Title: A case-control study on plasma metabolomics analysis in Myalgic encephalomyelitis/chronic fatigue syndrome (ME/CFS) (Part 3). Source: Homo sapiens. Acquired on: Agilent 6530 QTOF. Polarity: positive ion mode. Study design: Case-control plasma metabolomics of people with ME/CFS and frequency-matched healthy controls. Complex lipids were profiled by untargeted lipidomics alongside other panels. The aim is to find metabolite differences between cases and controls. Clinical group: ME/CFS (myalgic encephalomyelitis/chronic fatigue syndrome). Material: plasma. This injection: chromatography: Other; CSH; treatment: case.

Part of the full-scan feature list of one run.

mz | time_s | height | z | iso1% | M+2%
391.282 | 173 | 4.4e3 | - | - | -
191.140 | 173 | 3.5e3 | - | - | -
315.298 | 173 | 3.0e3 | - | - | -
432.394 | 173 | 2.8e3 | - | - | -
352.109 | 173 | 2.3e3 | - | - | -
283.262 | 173 | 3.7e3 | - | - | -
924.014 | 173 | 3.4e3 | - | - | -
146.155 | 173 | 3.2e3 | - | - | -
440.215 | 173 | 2.8e3 | - | - | -
302.143 | 173 | 2.8e3 | - | - | -
139.121 | 174 | 5.9e3 | - | - | -
426.200 | 174 | 3.2e3 | - | - | -
258.098 | 175 | 4.7e3 | - | - | -
331.284 | 175 | 3.9e3 | - | - | -
219.207 | 175 | 3.3e3 | - | - | -
348.305 | 175 | 3.2e3 | - | - | -
125.098 | 175 | 8.3e3 | - | - | -
387.280 | 175 | 4.6e3 | - | - | -
391.287 | 175 | 4.3e3 | - | - | -
144.982 | 175 | 3.4e3 | - | - | -
214.092 | 175 | 3.3e3 | - | - | -
254.239 | 175 | 2.5e3 | - | - | -
253.239 | 176 | 9.2e3 | - | - | -
359.314 | 176 | 7.6e3 | - | - | -
367.271 | 176 | 6.6e3 | - | - | -
302.148 | 176 | 2.7e3 | - | - | -
446.418 | 176 | 3.2e3 | - | - | -
148.954 | 176 | 2.7e3 | - | - | -
214.194 | 177 | 4.5e3 | - | - | -
381.294 | 177 | 4.3e3 | - | - | -
218.120 | 177 | 2.5e3 | - | - | -
559.395 | 177 | 4.3e3 | - | - | -
159.064 | 178 | 8.9e3 | - | - | -
569.380 | 178 | 6.0e3 | - | - | -
539.299 | 178 | 3.3e3 | - | - | -
368.279 | 178 | 2.4e3 | - | - | -
157.112 | 178 | 2.3e3 | - | - | -
151.097 | 178 | 3.8e3 | - | - | -
338.090 | 179 | 3.7e3 | - | - | -
445.390 | 180 | 6.1e3 | - | - | -
208.167 | 180 | 5.0e3 | - | - | -
459.414 | 180 | 4.9e3 | - | - | -
136.065 | 180 | 3.9e3 | - | - | -
310.310 | 180 | 3.6e3 | - | - | -
138.125 | 181 | 4.8e3 | - | - | -
302.143 | 181 | 3.9e3 | - | - | -
198.185 | 181 | 3.6e3 | - | - | -
369.343 | 181 | 8.6e3 | - | - | -
444.379 | 181 | 5.3e3 | - | - | -
592.946 | 181 | 3.6e3 | - | - | -
573.927 | 181 | 2.9e3 | 1 | 52 | -
530.906 | 181 | 2.5e3 | - | - | -
775.160 | 182 | 9.9e3 | - | - | -
418.386 | 182 | 7.7e3 | - | - | -
520.885 | 182 | 6.9e3 | 1 | 40 | -
303.308 | 182 | 5.1e3 | - | - | -
536.911 | 182 | 3.0e3 | - | - | -
308.209 | 182 | 3.0e3 | - | - | -
614.905 | 182 | 2.3e3 | - | - | -
719.562 | 182 | 7.7e3 | 1 | 38 | -
350.257 | 182 | 7.6e3 | - | - | -
270.021 | 182 | 5.6e3 | - | - | -
352.248 | 182 | 5.3e3 | 1 | 33 | -
239.150 | 182 | 3.8e3 | - | - | -
392.295 | 182 | 3.5e3 | - | - | -
695.597 | 182 | 3.4e3 | - | - | -
587.942 | 182 | 3.1e3 | - | - | -
539.906 | 182 | 2.6e3 | - | - | -
338.235 | 182 | 2.6e3 | - | - | -
404.372 | 183 | 8.3e3 | 1 | 36 | -
492.400 | 183 | 4.0e3 | - | - | -
200.073 | 183 | 4.0e3 | - | - | -
702.583 | 183 | 3.7e3 | - | - | -
140.078 | 183 | 2.9e3 | - | - | -
598.483 | 183 | 2.5e3 | - | - | -
205.189 | 183 | 3.5e3 | - | - | -
276.200 | 183 | 2.9e3 | - | - | -
667.478 | 184 | 4.9e3 | - | - | -
138.908 | 184 | 2.9e3 | - | - | -
355.282 | 184 | 5.3e3 | - | - | -
645.966 | 184 | 3.9e3 | 2 | 72 | -
510.428 | 184 | 3.3e3 | - | - | -
678.470 | 184 | 3.0e3 | - | - | -
552.401 | 184 | 2.6e3 | - | - | -
623.451 | 185 | 5.5e3 | 2 | 84 | -
338.095 | 185 | 3.1e3 | - | - | -
601.441 | 185 | 6.1e3 | 2 | 64 | -
228.108 | 185 | 3.2e3 | - | - | -
579.425 | 186 | 4.8e3 | 2 | 81 | -
359.315 | 186 | 8.6e3 | 1 | 27 | -
453.227 | 186 | 4.9e3 | - | - | -
197.177 | 186 | 4.2e3 | - | - | -
200.078 | 186 | 3.5e3 | - | - | -
560.946 | 186 | 3.3e3 | - | - | -
502.820 | 186 | 3.0e3 | - | - | -
219.205 | 186 | 2.6e3 | - | - | -
196.864 | 186 | 2.5e3 | - | - | -
146.069 | 186 | 2.3e3 | - | - | -
436.342 | 186 | 2.3e3 | - | - | -
557.412 | 187 | 6.2e3 | - | - | -
267.254 | 187 | 4.1e3 | - | - | -
167.106 | 187 | 2.6e3 | - | - | -
436.336 | 187 | 2.4e3 | - | - | -
535.911 | 187 | 9.1e3 | - | - | -
1096.786 | 187 | 2.7e3 | - | - | -
1052.761 | 187 | 2.6e3 | 1 | 55 | -
352.245 | 188 | 4.4e3 | - | - | -
1008.734 | 188 | 3.0e3 | - | - | -
513.887 | 188 | 2.8e3 | - | - | -
178.123 | 188 | 4.3e3 | - | - | -
537.212 | 188 | 3.2e3 | - | - | -
519.376 | 188 | 2.6e3 | - | - | -
300.145 | 189 | 9.2e3 | - | - | -
393.293 | 189 | 8.5e3 | - | - | -
275.276 | 189 | 6.1e3 | - | - | -
270.021 | 189 | 5.7e3 | - | - | -
258.097 | 189 | 5.4e3 | - | - | -
524.881 | 189 | 5.2e3 | - | - | -
491.370 | 189 | 4.7e3 | 2 | 38 | -
283.262 | 189 | 4.7e3 | - | - | -
964.710 | 189 | 4.2e3 | - | - | -
302.145 | 189 | 3.9e3 | - | - | -
308.206 | 189 | 3.7e3 | - | - | -
803.620 | 189 | 3.6e3 | - | - | -
151.094 | 189 | 3.5e3 | - | - | -
228.105 | 189 | 3.2e3 | - | - | -
479.249 | 189 | 9.3e3 | 1 | 30 | -
379.237 | 189 | 3.4e3 | - | - | -
265.253 | 189 | 3.1e3 | - | - | -
246.239 | 189 | 2.8e3 | - | - | -
469.362 | 189 | 2.5e3 | - | - | -
921.689 | 189 | 2.3e3 | - | - | -
819.596 | 190 | 9.4e3 | - | - | -
350.254 | 190 | 9.1e3 | 1 | 28 | 52
206.092 | 190 | 4.2e3 | - | - | -
518.886 | 190 | 3.9e3 | 1 | 42 | -
875.178 | 190 | 3.6e3 | - | - | -
699.447 | 190 | 3.4e3 | - | - | -
140.071 | 190 | 3.3e3 | - | - | -
595.170 | 190 | 3.2e3 | - | - | -
411.345 | 190 | 2.9e3 | - | - | -
842.631 | 190 | 2.7e3 | - | - | -
218.124 | 190 | 2.2e3 | - | - | -
876.656 | 190 | 4.9e3 | - | - | -
258.100 | 190 | 4.2e3 | - | - | -
560.949 | 190 | 3.5e3 | - | - | -
206.089 | 190 | 3.4e3 | - | - | -
261.144 | 190 | 2.7e3 | - | - | -
150.028 | 190 | 2.4e3 | - | - | -
832.632 | 191 | 4.2e3 | - | - | -
788.611 | 192 | 5.1e3 | 1 | 51 | -
153.135 | 192 | 3.3e3 | - | - | -
162.119 | 192 | 2.8e3 | - | - | -
144.982 | 192 | 2.6e3 | - | - | -
323.195 | 192 | 2.9e3 | - | - | -
744.581 | 193 | 4.3e3 | - | - | -
269.246 | 193 | 2.9e3 | - | - | -
548.926 | 193 | 6.0e3 | - | - | -
700.552 | 193 | 5.7e3 | 1 | 38 | -
200.074 | 193 | 4.4e3 | - | - | -
748.039 | 193 | 3.0e3 | - | - | -
136.068 | 193 | 3.0e3 | - | - | -
228.105 | 194 | 3.3e3 | - | - | -
352.245 | 194 | 3.0e3 | - | - | -
281.159 | 194 | 2.9e3 | - | - | -
534.905 | 194 | 2.8e3 | - | - | -
480.395 | 194 | 6.8e3 | - | - | -
656.530 | 194 | 6.3e3 | - | - | -
592.948 | 194 | 4.5e3 | - | - | -
165.112 | 194 | 4.2e3 | - | - | -
508.865 | 194 | 4.1e3 | - | - | -
331.278 | 194 | 4.0e3 | - | - | -
372.327 | 194 | 2.5e3 | - | - | -
607.973 | 194 | 2.3e3 | - | - | -
281.165 | 194 | 2.3e3 | - | - | -
545.929 | 195 | 3.4e3 | - | - | -
465.376 | 195 | 3.1e3 | - | - | -
572.362 | 195 | 2.8e3 | - | - | -
237.171 | 195 | 2.4e3 | - | - | -
534.360 | 195 | 2.3e3 | - | - | -
256.821 | 195 | 2.3e3 | - | - | -
551.928 | 195 | 6.1e3 | - | - | -
533.350 | 195 | 5.2e3 | - | - | -
612.503 | 195 | 3.7e3 | - | - | -
218.123 | 195 | 2.9e3 | - | - | -
219.207 | 195 | 2.8e3 | - | - | -
214.094 | 195 | 2.3e3 | - | - | -
476.362 | 195 | 2.3e3 | - | - | -
414.261 | 196 | 2.5e3 | - | - | -
376.341 | 197 | 9.8e3 | 1 | 32 | -
228.207 | 197 | 6.5e3 | - | - | -
162.121 | 197 | 2.6e3 | - | - | -
460.432 | 197 | 3.2e3 | - | - | -
426.198 | 197 | 3.0e3 | - | - | -
231.137 | 197 | 2.3e3 | - | - | -
629.195 | 198 | 6.9e3 | - | - | -
566.944 | 198 | 6.1e3 | - | - | -
197.175 | 198 | 4.6e3 | - | - | -
445.365 | 198 | 4.1e3 | - | - | -
242.121 | 198 | 4.0e3 | - | - | -
